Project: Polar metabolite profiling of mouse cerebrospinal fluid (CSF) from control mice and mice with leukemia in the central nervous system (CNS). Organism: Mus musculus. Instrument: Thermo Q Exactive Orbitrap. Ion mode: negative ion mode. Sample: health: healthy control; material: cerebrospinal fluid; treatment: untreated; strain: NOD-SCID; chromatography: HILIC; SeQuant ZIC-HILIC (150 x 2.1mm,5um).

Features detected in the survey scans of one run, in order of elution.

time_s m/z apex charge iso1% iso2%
542 246.062 8.2e5 - - -
542 168.048 7.9e5 - - -
542 130.015 7.6e5 - - -
542 321.064 7.2e5 - - -
542 319.079 7.0e5 - - -
542 535.097 6.4e5 - - -
542 299.041 6.2e5 - - -
542 422.041 5.8e5 - - -
542 354.075 5.3e5 - - -
542 243.051 5.2e5 - - -
542 349.040 5.1e5 - - -
542 289.021 5.0e5 - - -
542 393.104 4.8e5 - - -
542 366.971 4.7e5 - - -
544 142.015 3.0e6 - - -
544 353.072 2.7e6 - - -
544 320.063 1.8e6 - - -
544 191.037 1.7e6 - - -
544 289.057 1.4e6 - - -
544 428.030 1.3e6 - - -
544 309.916 1.3e6 - - -
544 352.069 1.1e6 - - -
544 369.014 1.1e6 - - -
544 149.046 9.1e5 - - -
544 190.040 8.7e5 - - -
544 466.089 8.1e5 - - -
544 335.079 8.0e5 - - -
544 451.022 7.7e5 - - -
544 394.081 7.4e5 - - -
544 417.068 6.9e5 - - -
544 180.059 6.7e5 - - -
544 315.094 6.0e5 - - -
544 344.045 5.5e5 - - -
544 336.074 5.3e5 - - -
545 291.072 3.2e6 - - -
545 263.041 2.7e6 - - -
546 161.046 4.3e6 - - -
546 367.069 3.2e6 - - -
546 262.057 2.9e6 - - -
546 343.042 2.3e6 - - -
546 350.082 2.0e6 1 23 -
546 377.073 1.3e6 - - -
546 367.033 1.2e6 - - -
546 381.104 8.7e5 - - -
546 207.051 8.7e5 - - -
546 366.073 8.3e5 - - -
546 325.059 8.1e5 - - -
546 263.022 7.2e5 - - -
546 228.051 6.4e5 - - -
546 523.112 6.0e5 - - -
546 245.078 6.0e5 - - -
546 200.986 5.9e5 - - -
546 527.124 5.6e5 - - -
546 441.096 5.4e5 - - -
546 449.094 5.3e5 - - -
546 453.089 5.0e5 - - -
546 553.122 4.9e5 - - -
547 435.079 5.6e6 1 25 -
547 467.086 2.9e6 1 25 -
547 351.094 2.4e6 - - -
547 267.061 7.2e5 - - -
547 359.120 7.0e5 - - -
547 527.044 6.7e5 - - -
547 391.069 6.0e5 - - -
547 438.094 3.3e6 - - -
547 411.096 2.8e6 - - -
547 352.094 2.4e6 - - -
547 393.068 2.2e6 - - -
547 377.054 1.7e6 - - -
547 347.063 1.4e6 - - -
547 145.009 1.4e6 - - -
547 453.070 1.1e6 - - -
547 192.051 1.1e6 - - -
547 293.069 1.1e6 - - -
547 403.053 9.1e5 - - -
547 420.068 9.1e5 - - -
547 82.954 8.4e5 - - -
547 451.090 8.0e5 - - -
547 95.014 7.9e5 - - -
547 483.116 7.1e5 - - -
547 284.041 7.0e5 - - -
547 380.065 6.8e5 - - -
547 171.041 6.6e5 - - -
547 469.101 6.3e5 - - -
547 383.064 6.2e5 - - -
547 367.106 5.6e5 - - -
547 465.105 5.5e5 - - -
547 315.036 5.3e5 - - -
547 281.031 5.2e5 - - -
547 495.116 5.0e5 - - -
547 563.949 4.8e5 - - -
547 319.031 4.8e5 - - -
548 385.042 1.7e6 1 20 -
548 269.014 6.6e5 - - -
549 143.035 4.3e6 - - -
549 266.060 3.6e6 - - -
549 381.085 2.2e6 - - -
549 294.055 1.7e6 - - -
549 453.106 1.4e6 - - -
549 221.030 1.4e6 - - -
